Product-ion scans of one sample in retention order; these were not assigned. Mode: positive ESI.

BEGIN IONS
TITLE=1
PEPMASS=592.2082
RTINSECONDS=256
461.1078 100
427.1168 76
379.1049 11
479.1125 11
47.0658 5
74.0669 5
140.0571 5
179.1484 5
200.2166 5
302.6991 5
364.2151 5
368.6809 5
386.9105 5
397.1111 5
401.1513 5
413.0806 5
431.0993 5
444.1288 5
445.1423 5
449.4819 5
466.1583 5
490.4686 5
496.8228 5
512.4179 5
514.9087 5
515.0203 5
532.2280 5
558.2128 5
END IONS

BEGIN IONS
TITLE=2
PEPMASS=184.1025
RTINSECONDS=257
83.0005 100
111.0089 28
101.0129 14
124.0785 10
84.9970 6
95.0511 4
96.0871 4
101.9544 4
103.0087 4
113.0049 4
67.0498 2
71.9487 2
81.0633 2
98.9906 2
123.8454 2
125.0070 2
138.0932 2
142.0383 2
160.8300 2
126.0336 2
126.8712 2
128.9087 2
135.0450 2
141.9178 2
143.0283 2
145.8099 2
147.0735 2
151.0092 2
END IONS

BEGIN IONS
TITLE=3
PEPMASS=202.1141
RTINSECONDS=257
156.0433 100
119.0767 87
118.0697 65
91.0548 21
111.0089 21
124.0801 21
70.0282 17
73.0292 13
83.0018 13
100.9734 13
43.0177 8
56.9813 8
67.0556 8
98.0282 8
99.9803 8
102.9730 8
120.0602 8
42.0344 4
72.0477 4
81.0645 4
84.9128 4
86.0601 4
95.0580 4
96.0802 4
98.9780 4
101.9899 4
130.0681 4
139.0097 4
END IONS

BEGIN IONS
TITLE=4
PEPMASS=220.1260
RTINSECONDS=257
90.0572 100
98.0268 74
72.0465 68
124.0785 57
43.0187 40
85.0669 30
70.0294 29
67.0556 27
95.0498 21
57.0705 21
59.0504 15
142.0886 14
69.0718 14
113.0632 11
73.0304 10
103.0786 9
96.0843 9
202.1122 8
41.0399 7
55.0190 7
83.0505 6
184.1050 6
45.0355 5
74.0234 5
116.0353 4
112.0791 4
81.0709 3
56.0137 3
END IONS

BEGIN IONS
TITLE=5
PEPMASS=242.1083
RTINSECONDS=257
98.9780 100
90.0558 69
98.0282 34
72.0465 34
99.9817 26
242.1076 22
70.0317 14
124.0832 14
95.0484 11
184.0974 11
57.0705 9
67.0556 9
85.0669 9
113.0662 9
142.0970 9
224.1021 9
43.0177 6
81.0747 6
86.0979 6
97.0566 6
103.0800 6
116.0368 6
141.0419 6
171.0704 6
202.1162 6
45.0327 3
51.9037 3
54.9877 3
END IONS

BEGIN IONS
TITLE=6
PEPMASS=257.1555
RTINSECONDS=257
98.9766 100
140.0721 53
96.0802 9
154.9358 6
172.0681 6
196.9529 6
216.0631 6
54.9866 4
170.0902 4
214.9614 4
71.9571 3
74.0984 3
84.9970 3
86.1019 3
112.9243 3
172.9504 3
181.0628 3
229.0288 3
56.9548 1
63.0346 1
81.0569 1
99.9592 1
104.0869 1
111.0134 1
113.8836 1
116.9941 1
128.9502 1
130.9367 1
END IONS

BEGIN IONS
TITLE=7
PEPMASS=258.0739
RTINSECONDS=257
98.9780 100
128.0055 72
210.0527 15
200.0636 11
83.9778 10
156.0047 10
137.9908 8
140.0738 8
54.9856 6
116.9850 6
71.9583 4
86.0979 4
99.9803 4
141.0769 4
170.0536 4
172.0699 4
183.9963 4
186.0456 4
192.0374 4
204.0409 4
50.0147 2
55.9874 2
82.9865 2
96.0829 2
96.9721 2
111.9705 2
124.0410 2
142.0132 2
END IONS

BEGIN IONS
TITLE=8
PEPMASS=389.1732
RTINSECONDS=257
258.0765 100
128.0055 18
200.0655 8
240.0586 8
98.9780 6
210.0527 5
176.0712 3
187.0744 3
276.0967 3
65.0386 2
81.9616 2
129.0523 2
146.0085 2
149.0366 2
156.0012 2
160.0823 2
165.0438 2
170.7984 2
179.8979 2
184.0020 2
186.0456 2
214.9469 2
218.0778 2
257.2711 2
259.8473 2
270.0702 2
300.0836 2
301.1582 2
END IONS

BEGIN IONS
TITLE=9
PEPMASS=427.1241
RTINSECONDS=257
258.0742 100
328.0537 92
379.1023 74
325.0468 37
367.1714 37
45.9407 18
71.0871 18
101.0596 18
104.1171 18
105.1190 18
128.0024 18
155.9836 18
196.9332 18
200.0715 18
210.0487 18
214.9531 18
219.0397 18
225.0098 18
272.9648 18
276.0874 18
292.2548 18
298.0300 18
303.3279 18
329.2460 18
368.0148 18
369.0967 18
382.1402 18
387.6601 18
END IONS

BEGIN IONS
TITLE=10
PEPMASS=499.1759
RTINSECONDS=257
499.1719 100
451.1520 47
481.1696 28
325.0468 19
328.0537 19
369.1048 19
386.0569 19
399.1133 19
439.0551 19
81.9374 9
121.0864 9
130.0216 9
184.9889 9
201.8127 9
202.2102 9
213.7905 9
229.8420 9
263.7448 9
278.0829 9
278.2165 9
286.0820 9
294.1584 9
296.8617 9
298.7073 9
305.8247 9
315.0132 9
321.0784 9
352.7339 9
END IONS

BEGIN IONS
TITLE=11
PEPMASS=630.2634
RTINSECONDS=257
499.1625 100
586.1738 25
64.9525 8
112.9631 8
140.0672 8
168.0782 8
210.9928 8
221.1037 8
309.7573 8
327.8628 8
337.7538 8
361.0305 8
380.0579 8
382.2281 8
457.7491 8
481.1604 8
488.4818 8
498.9490 8
499.8409 8
519.3447 8
568.1650 8
570.1465 8
591.0974 8
592.2049 8
599.2401 8
600.7066 8
620.0316 8
621.4987 8
END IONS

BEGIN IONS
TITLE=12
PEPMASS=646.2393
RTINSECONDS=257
515.1480 100
542.0025 9
499.1625 6
534.5358 6
86.1006 3
132.1052 3
162.9436 3
195.0346 3
240.1087 3
259.0641 3
279.0375 3
282.2441 3
344.3251 3
417.0978 3
433.6798 3
455.2898 3
457.1389 3
478.7866 3
482.2462 3
497.1425 3
504.1548 3
511.6707 3
513.5926 3
515.6521 3
527.4534 3
533.9512 3
537.6434 3
556.4545 3
END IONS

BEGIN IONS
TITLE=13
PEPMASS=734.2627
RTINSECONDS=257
734.2684 100
515.1448 57
603.1167 31
184.0764 21
104.1027 10
146.0832 10
176.0656 10
210.0629 10
211.8858 10
268.2072 10
349.4003 10
390.3626 10
394.7817 10
457.9506 10
460.2029 10
466.0218 10
477.9812 10
512.7648 10
558.0535 10
611.9568 10
614.1002 10
646.5302 10
657.2517 10
674.0574 10
674.1669 10
678.9703 10
716.2796 10
549.4748 9
END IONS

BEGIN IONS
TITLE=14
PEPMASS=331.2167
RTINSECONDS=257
331.2202 100
98.9780 47
230.0785 43
170.0536 42
153.0262 13
214.9655 13
129.0747 9
104.1113 7
212.0679 7
86.0940 4
116.0051 4
140.0405 4
152.0386 4
156.0029 4
184.0897 4
188.0753 4
200.0914 4
202.1722 4
213.0555 4
217.9346 4
228.0409 4
232.1788 4
257.1426 4
270.9254 4
312.9339 4
313.2049 4
132.0131 2
142.9375 2
END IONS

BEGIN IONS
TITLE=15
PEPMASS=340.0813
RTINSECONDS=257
250.0461 100
280.0573 99
256.9759 84
232.0332 79
257.9794 74
98.9766 67
222.0493 61
210.0141 57
240.9915 34
262.0449 31
177.9879 21
223.9864 21
86.0979 16
292.0531 16
331.2177 16
70.9284 11
71.9738 11
99.9789 11
120.0864 11
128.0119 11
132.1003 11
168.8461 11
170.9987 11
188.0618 11
196.9489 11
198.9916 11
200.0655 11
207.0410 11
END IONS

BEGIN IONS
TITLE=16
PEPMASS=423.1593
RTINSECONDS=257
258.0742 100
276.0851 7
337.1291 7
200.0675 5
207.0430 5
210.0629 5
214.9634 5
241.2381 5
250.0416 5
292.1083 5
303.0807 5
345.0662 5
346.1321 5
358.1523 5
363.0414 5
147.9081 2
155.9959 2
164.0721 2
170.0499 2
173.1963 2
177.1657 2
177.9729 2
182.9759 2
199.0292 2
199.1899 2
201.0428 2
204.0409 2
206.0533 2
END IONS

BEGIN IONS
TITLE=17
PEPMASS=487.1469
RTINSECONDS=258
427.1198 100
356.0489 11
379.1050 11
445.1364 8
325.0544 6
328.0486 6
397.1195 6
125.9721 4
204.0971 4
258.0652 4
308.0233 4
329.0650 4
343.0667 4
384.0107 4
405.1329 4
409.1057 4
430.4635 4
171.0851 2
174.1019 2
176.0824 2
184.7768 2
191.2125 2
200.2524 2
205.7548 2
208.0472 2
226.8328 2
235.1649 2
334.0731 2
END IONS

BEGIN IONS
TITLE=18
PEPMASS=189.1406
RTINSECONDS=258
70.0669 100
60.0579 13
130.0905 7
106.9728 6
144.0806 3
119.0705 3
98.9766 2
112.0894 2
43.0297 2
62.9765 2
98.0615 2
118.0681 2
146.0678 2
171.0684 2
84.0833 1
91.0548 1
116.0625 1
147.0717 1
END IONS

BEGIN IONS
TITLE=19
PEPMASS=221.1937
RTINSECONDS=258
104.1098 100
60.0819 4
END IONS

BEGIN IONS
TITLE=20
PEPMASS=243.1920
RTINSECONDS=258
104.1098 100
60.0819 5
98.9766 1
45.0336 1
END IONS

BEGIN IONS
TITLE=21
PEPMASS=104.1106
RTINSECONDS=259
60.0841 100
58.0685 72
44.0516 32
45.0374 26
104.1112 10
59.0752 7
43.0196 2
42.0353 1
END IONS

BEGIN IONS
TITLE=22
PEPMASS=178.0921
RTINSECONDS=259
60.0830 100
58.0674 66
104.1112 24
178.0890 11
44.0497 7
59.0731 6
45.0336 3
132.0857 3
160.0804 2
56.0537 1
88.0901 1
119.0935 1
134.1010 1
150.0969 1
END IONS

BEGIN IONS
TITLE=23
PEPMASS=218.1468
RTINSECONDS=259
85.0306 100
60.0808 3
57.0343 2
144.1042 1
END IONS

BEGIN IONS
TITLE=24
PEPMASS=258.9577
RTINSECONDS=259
98.9794 100
99.9802 22
114.0125 22
141.0434 22
100.9733 11
104.1112 11
112.0522 11
128.0070 11
140.0188 11
154.9321 11
156.0028 11
157.0050 11
158.9887 11
169.0397 11
174.9484 11
188.0386 11
196.9448 11
209.7981 11
170.7873 9
172.0201 9
176.0375 9
176.9879 9
179.1841 9
182.0208 9
182.2332 9
182.9131 9
184.0190 9
185.9304 9
END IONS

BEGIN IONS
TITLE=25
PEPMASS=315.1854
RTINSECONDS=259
104.1084 100
256.9780 8
98.9766 5
60.0841 3
212.9344 3
232.9309 3
99.9830 2
107.8963 2
127.0738 2
156.0713 2
172.0901 2
173.0797 2
191.8932 2
198.0370 2
198.9855 2
207.0347 2
216.9376 2
225.9720 2
236.0492 2
265.0334 2
296.9535 2
315.1851 2
196.2335 1
200.0574 1
202.0621 1
204.2194 1
213.1641 1
214.1481 1
END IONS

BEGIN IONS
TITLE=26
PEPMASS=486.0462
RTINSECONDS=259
328.0433 100
384.9638 19
214.9612 15
312.9386 15
104.1127 10
256.9734 10
278.0171 10
341.1403 10
346.0534 10
385.1596 10
71.9415 5
86.0835 5
102.0991 5
124.9724 5
162.1031 5
185.2354 5
207.0812 5
209.1634 5
211.9736 5
247.8020 5
249.1356 5
261.9719 5
283.0118 5
295.9856 5
320.8994 5
322.3159 5
330.9361 5
347.0319 5
END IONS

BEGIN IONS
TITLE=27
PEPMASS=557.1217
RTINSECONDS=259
557.1172 100
399.1242 17
456.0455 12
284.8945 8
328.0585 8
414.9734 8
497.0951 8
513.0446 8
131.8790 4
140.0022 4
151.8133 4
165.0961 4
203.1283 4
217.0618 4
242.9785 4
244.1629 4
256.9667 4
271.7748 4
284.7071 4
307.1530 4
315.0653 4
318.7104 4
318.8584 4
398.0356 4
408.0628 4
408.2672 4
412.0955 4
417.1320 4
END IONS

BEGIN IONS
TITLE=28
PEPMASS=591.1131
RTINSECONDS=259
226.2699 100
281.7695 100
433.1236 100
501.1516 100
530.9641 100
531.1130 100
557.1205 100
67.9029 50
70.0375 50
86.9397 50
185.9113 50
268.2531 50
269.8367 50
299.3292 50
328.0407 50
340.1443 50
364.8884 50
367.2411 50
383.0168 50
385.9433 50
402.1172 50
402.7177 50
413.9634 50
414.9391 50
417.9274 50
426.0020 50
431.8522 50
433.5302 50
END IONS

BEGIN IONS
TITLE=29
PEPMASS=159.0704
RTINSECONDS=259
98.9794 100
54.9866 19
71.9535 16
132.0841 13
130.0713 10
142.0701 7
56.9654 3
72.0823 3
85.0332 3
89.0782 3
100.9790 3
115.0609 3
117.0640 3
131.0782 3
44.9940 3
57.9369 3
66.0364 3
67.0291 3
73.9484 3
76.9328 3
77.0721 3
78.9389 3
81.9705 3
88.0215 3
90.0491 3
91.0534 3
93.0585 3
94.8950 3
END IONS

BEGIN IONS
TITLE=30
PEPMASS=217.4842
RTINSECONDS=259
85.0306 100
57.0344 4
60.0830 4
144.1093 1
END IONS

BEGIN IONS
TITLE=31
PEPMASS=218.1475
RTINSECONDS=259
85.0306 100
60.0830 4
57.0354 3
144.1059 1
END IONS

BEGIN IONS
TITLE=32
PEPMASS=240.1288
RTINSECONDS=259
85.0306 100
60.0819 2
57.0354 2
144.1076 1
98.9752 1
END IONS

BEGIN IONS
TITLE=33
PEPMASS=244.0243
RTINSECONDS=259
98.9780 100
105.1117 44
104.1084 36
101.0129 22
82.9979 17
111.0074 17
101.9515 10
112.9287 10
56.0516 7
112.0270 7
116.9895 7
124.0315 7
140.9216 7
143.0517 7
158.0368 7
196.9902 7
54.9866 3
56.9665 3
96.9029 3
114.9373 3
118.0880 3
138.0271 3
158.9268 3
170.0608 3
149.9593 3
153.0244 3
155.0162 3
155.9871 3
END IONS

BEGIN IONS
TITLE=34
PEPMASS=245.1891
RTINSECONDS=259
104.1113 100
102.9701 21
67.9817 17
60.0830 6
142.0333 6
190.0230 6
102.0083 5
56.9633 3
58.9802 3
81.9959 3
147.0172 3
162.1157 3
186.0340 3
204.0368 3
65.9679 2
71.9535 2
72.9643 2
83.0005 2
84.0486 2
85.0086 2
96.9610 2
98.9780 2
101.0157 2
105.1160 2
111.0104 2
112.9227 2
113.9045 2
140.9233 2
END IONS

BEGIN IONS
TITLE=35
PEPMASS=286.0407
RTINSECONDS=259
154.9392 100
147.0189 60
104.1127 45
176.0488 45
184.9468 45
186.0282 45
204.0488 45
67.9852 30
86.0992 30
98.9766 30
99.9802 30
102.9744 30
118.0651 30
156.9557 30
172.9559 30
174.0258 30
190.0230 30
222.0576 30
268.0322 30
282.0598 30
286.0391 30
56.9686 15
65.9633 15
69.0718 15
83.9739 15
95.0854 15
119.0720 15
158.9356 15
END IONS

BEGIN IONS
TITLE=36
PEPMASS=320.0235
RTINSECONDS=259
159.0047 100
191.9945 75
81.9972 50
98.9766 50
112.0106 50
118.9524 50
156.0029 50
242.9457 50
50.9974 25
69.9788 25
74.9281 25
86.1044 25
102.9658 25
106.9655 25
116.9560 25
120.0925 25
124.0409 25
137.0086 25
154.9427 25
165.0564 25
171.0060 25
174.0221 25
174.9615 25
189.0112 25
198.9716 25
200.9450 25
226.9364 25
232.0438 25
END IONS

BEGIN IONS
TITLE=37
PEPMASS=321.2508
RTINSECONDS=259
104.1098 100
60.0808 3
END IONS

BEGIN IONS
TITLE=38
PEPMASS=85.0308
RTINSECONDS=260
42.0362 100
69.9094 33
40.0261 29
41.0399 29
43.0223 29
44.9988 29
46.9030 29
51.8966 29
54.0062 29
55.9432 29
57.0100 29
60.0242 29
64.0270 29
66.0478 29
67.0210 29
67.9666 29
71.9570 29
72.9259 29
76.0834 29
76.9020 29
77.9047 29
80.0164 29
81.0291 29
81.9756 29
82.9263 29
END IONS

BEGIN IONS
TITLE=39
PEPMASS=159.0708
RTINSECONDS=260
98.9766 100
54.9856 31
71.9547 14
130.0665 11
132.0841 11
85.0306 8
115.0609 8
117.0609 8
56.9686 6
116.0519 6
142.0684 6
72.0823 3
75.9351 3
82.9979 3
84.9114 3
100.9790 3
105.0656 3
41.9697 2
44.9978 2
46.9772 2
49.9252 2
50.9683 2
55.9611 2
59.9926 2
67.0555 2
68.9235 2
75.0851 2
79.0551 2
END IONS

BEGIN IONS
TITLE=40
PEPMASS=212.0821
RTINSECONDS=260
212.0801 100
167.0812 37
166.0745 13
197.0554 9
170.0297 6
126.0414 4
168.0909 4
82.0659 3
171.0372 3
124.0268 1
139.0477 1
85.0112 1
114.0066 1
125.0305 1
58.9975 1
92.0499 1
93.0585 1
99.0311 1
152.0593 1
153.0644 1
180.0524 1
194.0740 1
54.9856 1
56.9654 1
65.0409 1
115.0564 1
122.0300 1
184.0515 1
END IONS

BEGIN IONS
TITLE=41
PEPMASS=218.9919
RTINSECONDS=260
85.0306 100
86.0340 61
60.0819 4
57.0354 3
145.1098 2
61.0839 1
58.0385 1
END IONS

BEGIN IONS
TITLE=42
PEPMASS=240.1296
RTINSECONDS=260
85.0306 100
86.0340 73
98.9766 13
60.0808 9
144.1076 6
145.1081 6
56.9675 4
58.0653 3
54.9866 1
92.0633 1
93.0192 1
99.9802 1
100.1138 1
102.9701 1
112.9227 1
144.9608 1
151.0195 1
152.0489 1
154.0431 1
156.9733 1
159.0685 1
165.0600 1
179.0750 1
180.9644 1
198.9736 1
219.1395 1
153.0035 1
154.9357 1
END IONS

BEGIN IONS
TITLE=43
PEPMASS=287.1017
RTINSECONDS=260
104.1084 100
112.0136 45
156.0029 45
154.9339 34
67.9828 23
81.9985 23
102.9530 23
112.9257 23
188.0193 23
198.9637 23
56.9675 11
58.9597 11
72.9619 11
83.0082 11
86.0979 11
97.0468 11
98.9836 11
120.0740 11
125.9910 11
152.1182 11
161.0581 11
163.1911 11
172.9337 11
177.0385 11
185.9458 11
191.0279 11
195.0718 11
196.9469 11
END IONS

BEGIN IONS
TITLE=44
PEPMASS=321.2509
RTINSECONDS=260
104.1098 100
60.0819 2
END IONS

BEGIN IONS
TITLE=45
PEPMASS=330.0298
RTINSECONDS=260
104.1098 100
198.9796 7
216.9605 7
60.0852 5
98.9864 5
60.9620 2
86.0940 2
95.9259 2
102.9544 2
104.9921 2
113.9856 2
127.8624 2
154.9427 2
172.9374 2
179.0280 2
184.9449 2
186.9590 2
194.8540 2
196.9508 2
200.9650 2
204.0428 2
206.9640 2
215.9618 2
221.9884 2
228.9096 2
229.1244 2
240.9805 2
268.0161 2
END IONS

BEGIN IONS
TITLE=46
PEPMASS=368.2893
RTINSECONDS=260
104.1098 100
286.0414 8
154.9357 5
184.9525 5
206.9842 5
248.0145 5
60.0797 3
83.0351 3
132.1067 3
156.9504 3
170.0004 3
170.8535 3
188.0136 3
198.9261 3
210.0588 3
221.9277 3
228.9904 3
233.9982 3
241.0197 3
243.0290 3
268.0253 3
281.0294 3
304.0281 3
306.1245 3
308.9982 3
326.9218 3
328.0383 3
360.6913 3
END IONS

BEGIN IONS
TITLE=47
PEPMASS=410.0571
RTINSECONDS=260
328.0561 100
214.9592 21
346.0692 8
104.1127 6
238.0030 6
252.0679 6
71.9189 3
132.1116 3
149.0279 3
152.0420 3
175.9779 3
184.9449 3
198.9677 3
204.0588 3
227.7522 3
230.0614 3
256.9803 3
260.0421 3
261.0470 3
261.9810 3
270.0469 3
270.9877 3
280.0313 3
286.0343 3
308.9711 3
313.0108 3
325.0467 3
327.0514 3
END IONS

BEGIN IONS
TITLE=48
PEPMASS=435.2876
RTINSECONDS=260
218.1441 100
85.0306 10
159.0703 7
60.0830 2
END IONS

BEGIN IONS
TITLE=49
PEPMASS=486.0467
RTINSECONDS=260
218.1461 100
328.0612 19
486.0464 11
85.0332 7
159.0721 4
312.9437 4
382.0714 4
425.9992 4
143.0904 2
208.0816 2
315.0255 2
325.9620 2
330.9362 2
341.1300 2
346.0562 2
355.1027 2
357.1156 2
360.0750 2
367.0555 2
384.9667 2
401.0724 2
402.9406 2
404.1037 2
426.1529 2
427.0353 2
442.1642 2
323.1213 2
325.7159 2
END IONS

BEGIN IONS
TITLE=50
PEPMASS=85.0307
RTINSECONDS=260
42.0343 100
85.0319 100
57.0364 50
40.9858 43
44.9384 43
46.0417 43
47.9025 43
49.9759 43
57.9133 43
59.9381 43
61.0465 43
65.0408 43
67.0210 43
72.8851 43
73.0339 43
77.9828 43
83.0107 43
END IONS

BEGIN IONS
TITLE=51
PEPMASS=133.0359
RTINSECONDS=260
44.0497 100
87.1022 87
61.0114 80
70.0740 39
41.0389 38
45.0525 33
72.0023 31
85.0124 19
86.0991 19
43.0555 19
42.0444 13
57.0354 13
69.0705 13
70.9958 13
46.9964 10
58.9985 10
40.0279 7
53.0418 7
58.0674 7
43.9202 3
49.0129 3
50.0613 3
56.0484 3
68.0593 3
77.0079 3
61.9491 3
63.0658 3
65.0533 3
END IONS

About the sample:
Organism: Homo sapiens
Mass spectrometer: ABI Sciex 6600 TripleTOF
Strain: MCF-7
Genotype: wild type
Material: breast cancer cells
Sample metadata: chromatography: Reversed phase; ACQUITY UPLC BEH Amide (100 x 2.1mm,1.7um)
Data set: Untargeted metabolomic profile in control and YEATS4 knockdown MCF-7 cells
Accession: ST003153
